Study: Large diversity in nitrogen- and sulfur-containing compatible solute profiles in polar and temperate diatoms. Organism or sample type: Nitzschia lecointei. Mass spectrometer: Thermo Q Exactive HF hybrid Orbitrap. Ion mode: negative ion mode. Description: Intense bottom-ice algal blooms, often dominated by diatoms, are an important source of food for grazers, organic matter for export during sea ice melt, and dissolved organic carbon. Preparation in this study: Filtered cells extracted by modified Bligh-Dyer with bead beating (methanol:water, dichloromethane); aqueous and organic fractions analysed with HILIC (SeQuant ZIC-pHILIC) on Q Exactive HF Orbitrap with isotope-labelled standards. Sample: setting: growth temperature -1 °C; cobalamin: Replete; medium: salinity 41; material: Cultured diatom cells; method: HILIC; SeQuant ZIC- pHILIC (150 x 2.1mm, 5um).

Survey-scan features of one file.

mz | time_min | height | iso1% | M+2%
131.035 | 12.82 | 7.0e5 | - | -
92.024 | 12.82 | 6.8e5 | - | -
163.062 | 12.82 | 6.7e5 | - | -
105.045 | 12.82 | 6.7e5 | - | -
122.035 | 12.82 | 6.5e5 | - | -
130.040 | 12.82 | 6.3e5 | - | -
123.055 | 12.82 | 6.3e5 | - | -
82.040 | 12.82 | 6.1e5 | - | -
82.029 | 12.82 | 6.0e5 | - | -
157.051 | 12.82 | 5.8e5 | - | -
171.067 | 12.82 | 5.7e5 | - | -
121.051 | 12.82 | 5.6e5 | - | -
150.067 | 12.82 | 5.6e5 | - | -
133.051 | 12.82 | 4.9e5 | - | -
159.067 | 12.82 | 4.8e5 | - | -
107.024 | 12.82 | 4.8e5 | - | -
147.067 | 12.82 | 4.2e5 | - | -
111.055 | 12.82 | 4.0e5 | - | -
138.066 | 12.82 | 3.8e5 | - | -
95.024 | 12.82 | 3.6e5 | - | -
86.024 | 12.82 | 3.5e5 | - | -
108.019 | 12.82 | 3.4e5 | - | -
149.046 | 12.82 | 3.2e5 | - | -
162.067 | 12.82 | 3.1e5 | - | -
172.062 | 12.82 | 2.7e5 | - | -
161.046 | 12.82 | 2.5e5 | - | -
99.019 | 12.82 | 2.4e5 | - | -
173.046 | 12.82 | 2.3e5 | - | -
198.078 | 12.82 | 2.2e5 | - | -
146.071 | 12.82 | 2.2e5 | - | -
108.056 | 12.82 | 2.2e5 | - | -
135.055 | 12.82 | 2.1e5 | - | -
134.071 | 12.82 | 2.0e5 | - | -
177.078 | 12.82 | 2.0e5 | - | -
160.051 | 12.82 | 2.0e5 | - | -
137.035 | 12.82 | 2.0e5 | - | -
93.008 | 12.84 | 2.1e5 | - | -
115.039 | 12.84 | 1.4e5 | - | -
61.010 | 12.86 | 2.3e5 | - | -
60.973 | 12.86 | 2.0e5 | - | -
249.970 | 12.86 | 1.6e5 | - | -
175.035 | 12.86 | 1.3e5 | - | -
116.934 | 12.87 | 1.0e5 | - | -
453.120 | 12.89 | 1.7e5 | - | -
437.129 | 12.90 | 3.7e5 | - | -
665.216 | 12.90 | 3.3e5 | - | -
533.082 | 12.90 | 1.8e5 | - | -
89.023 | 12.90 | 1.0e5 | - | -
451.123 | 12.92 | 4.6e5 | - | -
213.074 | 12.92 | 2.1e5 | - | -
227.453 | 12.92 | 1.8e5 | - | -
241.012 | 12.93 | 4.5e5 | - | -
61.017 | 12.93 | 3.3e5 | - | -
282.020 | 12.93 | 1.5e5 | - | -
437.114 | 12.96 | 2.0e5 | - | -
565.049 | 12.98 | 2.4e5 | - | -
75.993 | 12.99 | 1.3e5 | - | -
64.000 | 13.01 | 1.5e5 | - | -
130.040 | 13.02 | 4.3e5 | - | -
179.056 | 13.02 | 2.9e5 | - | -
187.062 | 13.02 | 1.2e5 | - | -
161.045 | 13.02 | 9.5e4 | - | -
514.117 | 13.04 | 2.0e5 | - | -
274.153 | 13.05 | 1.5e5 | - | -
216.909 | 13.07 | 3.1e5 | - | -
426.023 | 13.07 | 1.1e5 | - | -
146.072 | 13.07 | 9.8e4 | - | -
412.195 | 13.07 | 9.2e4 | - | -
191.019 | 13.08 | 3.5e5 | - | -
173.046 | 13.08 | 9.1e4 | - | -
174.937 | 13.10 | 5.2e5 | - | -
252.915 | 13.10 | 1.8e5 | - | -
64.000 | 13.10 | 1.4e5 | - | -
143.107 | 13.10 | 1.2e5 | - | -
498.101 | 13.10 | 1.1e5 | - | -
61.004 | 13.11 | 3.0e5 | - | -
138.970 | 13.11 | 2.6e5 | - | -
162.067 | 13.13 | 1.6e5 | - | -
198.078 | 13.13 | 1.4e5 | - | -
351.041 | 13.13 | 1.3e5 | - | -
172.062 | 13.13 | 1.2e5 | - | -
118.998 | 13.13 | 9.2e4 | - | -
152.917 | 13.16 | 1.1e5 | - | -
60.957 | 13.17 | 3.1e5 | - | -
114.935 | 13.17 | 2.2e5 | - | -
147.029 | 13.17 | 9.7e4 | - | -
85.028 | 13.17 | 9.2e4 | - | -
323.145 | 13.19 | 5.5e5 | - | -
701.302 | 13.19 | 3.7e5 | - | -
339.904 | 13.19 | 1.1e5 | - | -
201.644 | 13.19 | 8.9e4 | - | -
149.008 | 13.20 | 4.8e5 | - | -
115.003 | 13.20 | 1.3e5 | - | -
323.133 | 13.22 | 4.6e5 | - | -
60.974 | 13.22 | 1.5e5 | - | -
137.035 | 13.22 | 1.4e5 | - | -
257.174 | 13.23 | 1.4e5 | - | -
60.869 | 13.25 | 7.0e5 | - | -
604.337 | 13.25 | 3.2e5 | - | -
283.153 | 13.25 | 1.7e5 | - | -
84.008 | 13.25 | 1.5e5 | - | -
146.072 | 13.28 | 1.5e5 | - | -
173.082 | 13.28 | 1.5e5 | - | -
339.110 | 13.28 | 1.4e5 | - | -
116.933 | 13.29 | 1.1e5 | - | -
142.972 | 13.31 | 4.8e5 | - | -
97.979 | 13.31 | 3.4e5 | - | -
143.107 | 13.31 | 1.4e5 | - | -
214.081 | 13.32 | 2.2e5 | - | -
112.998 | 13.32 | 1.5e5 | - | -
87.044 | 13.32 | 7.8e4 | - | -
144.056 | 13.34 | 8.8e4 | - | -
61.005 | 13.37 | 3.9e5 | - | -
429.222 | 13.39 | 2.0e5 | - | -
136.051 | 13.40 | 7.0e5 | - | -
148.051 | 13.40 | 6.2e5 | - | -
81.045 | 13.40 | 5.3e5 | - | -
61.027 | 13.40 | 3.6e5 | - | -
105.045 | 13.43 | 4.2e5 | - | -
157.051 | 13.43 | 3.6e5 | - | -
227.454 | 13.45 | 4.8e5 | - | -
60.947 | 13.45 | 4.6e5 | - | -
314.877 | 13.46 | 5.5e5 | - | -
97.047 | 13.46 | 5.4e5 | - | -
61.036 | 13.46 | 3.4e5 | - | -
96.932 | 13.46 | 3.2e5 | - | -
81.952 | 13.48 | 7.3e5 | - | -
198.919 | 13.48 | 6.8e5 | - | -
96.888 | 13.48 | 6.2e5 | - | -
227.450 | 13.48 | 5.1e5 | - | -
97.049 | 13.48 | 4.6e5 | - | -
198.927 | 13.48 | 4.1e5 | - | -
100.959 | 13.49 | 6.9e5 | - | -
505.856 | 13.49 | 4.6e5 | - | -
61.017 | 13.52 | 7.0e5 | - | -
60.869 | 13.52 | 5.5e5 | - | -
95.951 | 13.52 | 5.5e5 | - | -
194.227 | 13.52 | 2.7e5 | - | -
195.631 | 13.52 | 2.6e5 | - | -
96.985 | 13.54 | 5.6e5 | - | -
254.894 | 13.54 | 4.9e5 | - | -
178.912 | 13.54 | 3.7e5 | - | -
97.029 | 13.57 | 5.8e5 | - | -
197.922 | 13.57 | 2.9e5 | - | -
218.905 | 13.59 | 3.9e5 | - | -
84.008 | 13.60 | 1.7e5 | - | -
132.029 | 13.62 | 5.2e5 | - | -
232.875 | 13.65 | 3.3e5 | - | -
236.884 | 13.66 | 4.5e5 | - | -
60.957 | 13.68 | 3.5e5 | - | -
137.940 | 13.68 | 2.3e5 | - | -
61.115 | 13.70 | 6.7e5 | - | -
60.869 | 13.70 | 6.4e5 | - | -
65.013 | 13.70 | 6.1e5 | - | -
255.233 | 13.70 | 3.6e5 | - | -
152.917 | 13.73 | 4.8e5 | - | -
60.947 | 13.74 | 4.1e5 | - | -
95.975 | 13.74 | 2.3e5 | - | -
117.018 | 13.74 | 1.3e5 | - | -
157.015 | 13.76 | 6.0e5 | - | -
90.009 | 13.76 | 3.0e5 | - | -
287.148 | 13.78 | 6.3e5 | - | -
72.008 | 13.78 | 1.4e5 | - | -
61.036 | 13.79 | 3.1e5 | - | -
147.067 | 13.79 | 2.1e5 | - | -
115.039 | 13.79 | 1.3e5 | - | -
259.023 | 13.81 | 4.0e5 | - | -
336.859 | 13.81 | 1.5e5 | - | -
434.814 | 13.82 | 1.9e5 | - | -
149.046 | 13.82 | 1.6e5 | - | -
114.019 | 13.84 | 1.9e5 | - | -
60.979 | 13.84 | 1.9e5 | - | -
306.998 | 13.84 | 1.2e5 | - | -
60.869 | 13.85 | 4.6e5 | - | -
288.988 | 13.85 | 1.9e5 | - | -
115.003 | 13.85 | 1.1e5 | - | -
196.885 | 13.87 | 2.8e5 | - | -
227.454 | 13.87 | 1.9e5 | - | -
209.030 | 13.89 | 5.7e5 | - | -
61.005 | 13.90 | 2.1e5 | - | -
128.967 | 13.90 | 2.1e5 | - | -
249.970 | 13.90 | 1.4e5 | - | -
92.024 | 13.92 | 6.6e5 | - | -
148.051 | 13.92 | 6.5e5 | - | -
81.045 | 13.92 | 6.4e5 | - | -
68.013 | 13.92 | 6.3e5 | - | -
136.051 | 13.92 | 6.3e5 | - | -
82.029 | 13.92 | 6.2e5 | - | -
82.040 | 13.92 | 6.2e5 | - | -
134.035 | 13.92 | 6.2e5 | - | -
163.062 | 13.92 | 6.1e5 | - | -
122.035 | 13.92 | 5.3e5 | - | -
110.035 | 13.92 | 5.2e5 | - | -
133.051 | 13.92 | 4.6e5 | - | -
95.024 | 13.92 | 4.2e5 | - | -
107.024 | 13.92 | 4.1e5 | - | -
65.997 | 13.92 | 4.0e5 | - | -
171.067 | 13.92 | 4.0e5 | - | -
124.051 | 13.92 | 3.6e5 | - | -
87.008 | 13.92 | 3.1e5 | - | -
